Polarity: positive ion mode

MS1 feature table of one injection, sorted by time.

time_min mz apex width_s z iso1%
3.85 102.021 1.3e1 5 - -
3.86 608.068 7.6e1 6 - -
3.86 635.030 6.7e1 4 - -
3.86 318.022 3.3e1 2 - -
3.86 158.006 2.3e1 7 - -
3.86 130.012 1.4e1 5 - -
3.86 1743.290 3.1e1 2 - -
3.86 1164.214 2.5e1 4 - -
3.87 1199.109 6.0e1 4 - -
3.87 1201.104 2.5e1 2 - -
3.88 592.076 6.7e1 2 1 40
3.88 1131.215 5.5e1 3 - -
3.88 1747.231 3.5e1 2 - -
3.88 708.023 2.0e1 6 - -
3.89 593.584 1.6e1 3 - -
3.90 588.115 1.8e1 5 - -
3.90 263.130 1.4e1 5 - -
3.91 458.198 7.2e1 3 - -
3.92 545.005 4.1e1 3 - -
3.93 627.115 5.7e1 4 1 41
3.93 141.962 2.9e1 6 - -
3.93 186.957 2.1e1 4 - -
3.93 659.092 2.0e1 2 - -
3.93 669.030 1.8e1 5 - -
3.93 630.090 1.5e1 3 - -
3.94 447.073 3.1e1 4 - -
3.95 516.109 3.1e1 4 - -
3.96 787.155 5.7e1 3 - -
3.96 759.158 1.4e1 4 - -
3.97 177.053 1.8e1 4 - -
3.97 110.022 1.3e1 5 - -
3.97 130.012 1.3e1 6 - -
4.00 582.124 6.7e1 7 - -
4.00 113.969 5.8e1 13 - -
4.00 355.050 3.0e1 3 - -
4.00 598.119 1.7e1 3 - -
4.01 186.956 2.7e1 3 - -
4.02 128.956 5.1e1 21 - -
4.02 111.024 2.3e1 14 - -
4.02 640.244 1.7e1 4 - -
4.03 158.005 3.0e1 6 - -
4.03 371.186 2.7e1 2 - -
4.03 263.131 2.0e1 3 - -
4.03 127.075 3.5e1 2 - -
4.04 561.005 2.5e1 3 - -
4.04 432.250 2.1e1 3 - -
4.06 566.646 7.4e1 3 - -
4.06 452.203 3.7e1 5 - -
4.07 567.659 4.6e1 4 - -
4.07 433.097 4.3e1 5 - -
4.07 618.028 3.1e1 4 - -
4.07 603.072 2.9e1 3 - -
4.08 1294.075 6.1e1 2 - -
4.08 435.994 4.5e1 3 - -
4.08 581.106 4.5e1 6 - -
4.08 925.135 2.6e1 3 - -
4.09 340.289 1.7e1 3 - -
4.12 151.040 6.4e1 3 - -
4.13 186.954 2.6e1 3 - -
4.14 956.049 2.2e1 4 - -
4.15 1151.199 7.1e1 3 - -
4.15 603.066 4.4e1 5 - -
4.15 445.092 4.0e1 4 - -
4.15 957.057 2.8e1 3 - -
4.15 621.042 1.6e1 4 - -
4.16 1747.202 7.0e1 3 - -
4.16 591.576 4.7e1 4 - -
4.16 1153.175 4.3e1 3 1 56
4.16 589.071 2.2e1 4 - -
4.17 310.021 2.9e1 3 - -
4.17 588.109 2.5e1 6 - -
4.17 618.515 1.6e1 4 - -
4.18 330.536 3.9e1 4 - -
4.19 158.004 2.2e1 5 - -
4.19 667.031 1.9e1 3 - -
4.19 181.050 6.8e1 4 - -
4.19 159.104 4.4e1 3 - -
4.19 581.129 2.5e1 3 - -
4.20 141.963 3.9e1 7 - -
4.20 459.262 1.7e1 2 - -
4.21 634.176 7.3e1 4 - -
4.21 758.158 3.0e1 5 - -
4.21 612.122 2.3e1 5 - -
4.21 373.225 1.6e1 3 - -
4.21 102.019 1.5e1 5 - -
4.22 177.053 4.5e1 3 - -
4.22 158.007 2.6e1 4 - -
4.22 656.154 2.0e1 4 - -
4.23 655.139 4.8e1 4 - -
4.23 130.971 4.3e1 11 - -
4.24 611.118 7.0e1 4 - -
4.25 130.014 1.7e1 4 - -
4.28 1245.140 7.6e1 3 - -
4.28 619.095 5.1e1 4 - -
4.29 1784.309 7.2e1 3 - -
4.29 1211.204 7.1e1 3 1 60
4.29 1190.231 4.4e1 2 - -
4.29 738.045 2.7e1 4 - -
4.29 1228.174 1.9e1 3 - -
4.30 633.073 3.7e1 5 - -
4.30 646.038 2.4e1 4 - -
4.31 566.116 4.3e1 5 - -
4.32 577.120 6.1e1 3 - -
4.32 338.070 3.3e1 3 - -
4.32 581.109 1.7e1 4 - -
4.33 787.173 2.3e1 4 - -
4.34 130.969 4.6e1 6 - -
4.34 111.024 3.2e1 7 - -
4.34 834.155 1.3e1 6 - -
4.36 115.971 1.3e1 3 - -
4.36 158.002 2.8e1 8 - -
4.37 742.147 3.9e1 3 - -
4.37 536.192 2.2e1 3 - -
4.38 105.039 4.2e1 3 - -
4.38 1021.161 2.8e1 3 - -
4.38 186.959 2.5e1 5 - -
4.39 755.118 5.7e1 3 - -
4.39 617.301 1.6e1 4 - -
4.41 664.042 3.1e1 5 - -
4.41 143.110 2.6e1 2 - -
4.41 655.141 1.3e1 2 - -
4.41 809.135 4.2e1 3 - -
4.41 1466.187 2.8e1 2 - -
4.41 792.333 1.7e1 3 - -
4.42 801.125 6.0e1 3 - -
4.42 623.088 4.4e1 5 - -
4.42 1464.155 3.9e1 3 - -
4.42 786.131 3.6e1 3 - -
4.42 840.064 3.3e1 4 - -
4.43 219.096 4.8e1 2 - -
4.43 1412.280 4.5e1 4 - -
4.43 657.117 3.0e1 3 - -
4.43 648.110 3.0e1 5 - -
4.45 676.053 1.5e1 3 - -
4.46 804.048 3.2e1 4 3 100
4.47 577.114 4.6e1 5 - -
4.47 805.052 1.3e1 5 - -
4.47 580.145 4.5e1 4 - -
4.47 111.025 3.4e1 9 - -
4.48 612.116 2.4e1 5 - -
4.49 577.123 5.5e1 8 - -
4.49 593.109 4.8e1 4 - -
4.49 737.364 4.4e1 3 3 72
4.49 918.312 1.7e1 5 - -
4.50 611.128 5.9e1 11 - -
4.51 186.956 2.7e1 6 - -
4.51 102.018 2.2e1 8 - -
4.51 594.124 1.8e1 5 - -
4.53 177.051 1.6e1 5 - -
4.54 778.044 2.6e1 3 - -
4.55 597.140 3.5e1 9 - -
4.55 102.022 1.4e1 4 - -
4.56 423.102 2.1e1 4 - -
4.56 637.137 1.9e1 3 - -
4.56 111.990 1.5e1 6 - -
4.58 497.198 2.2e1 2 - -
4.58 110.023 1.5e1 8 - -
4.59 113.969 6.2e1 40 - -
4.61 316.217 3.7e1 3 - -
4.61 489.218 2.1e1 3 - -
4.61 169.976 1.8e1 5 - -
4.62 186.960 3.3e1 10 - -
4.62 158.007 3.2e1 11 - -
4.62 578.144 2.4e1 8 - -
4.63 163.135 4.7e1 3 - -
4.63 767.101 3.8e1 3 - -
4.63 370.228 3.3e1 4 - -
4.63 193.081 3.2e1 4 - -
4.63 481.202 2.9e1 3 - -
4.64 233.074 4.4e1 3 - -
4.65 137.063 7.2e1 4 - -
4.65 559.129 5.4e1 5 - -
4.65 175.075 2.1e1 4 - -
4.66 543.147 6.9e1 5 - -
4.66 343.137 1.7e1 4 - -
4.66 653.094 1.6e1 6 - -
4.67 667.147 2.0e1 5 - -
4.68 609.146 6.7e1 3 - -
4.68 289.979 3.8e1 3 - -
4.68 280.054 1.5e1 3 - -
4.68 857.118 3.0e1 3 - -
4.68 561.134 2.7e1 3 - -
4.69 318.178 2.3e1 3 - -
4.70 584.211 3.3e1 3 - -
4.70 565.124 2.4e1 4 - -
4.71 597.150 2.5e1 2 - -
4.72 130.009 1.5e1 5 - -
4.75 831.166 4.2e1 4 1 60
4.76 625.139 4.4e1 4 - -
4.76 578.137 4.2e1 5 - -
4.76 331.070 1.8e1 4 - -
4.77 186.955 3.5e1 10 - -
4.77 698.676 1.4e1 4 - -
4.77 681.267 1.4e1 4 - -
4.77 709.189 1.4e1 6 - -
4.78 578.121 3.7e1 8 - -
4.78 156.976 1.6e1 4 - -
4.78 112.021 1.5e1 10 - -
4.79 102.020 1.8e1 24 - -
4.79 110.021 1.3e1 11 - -
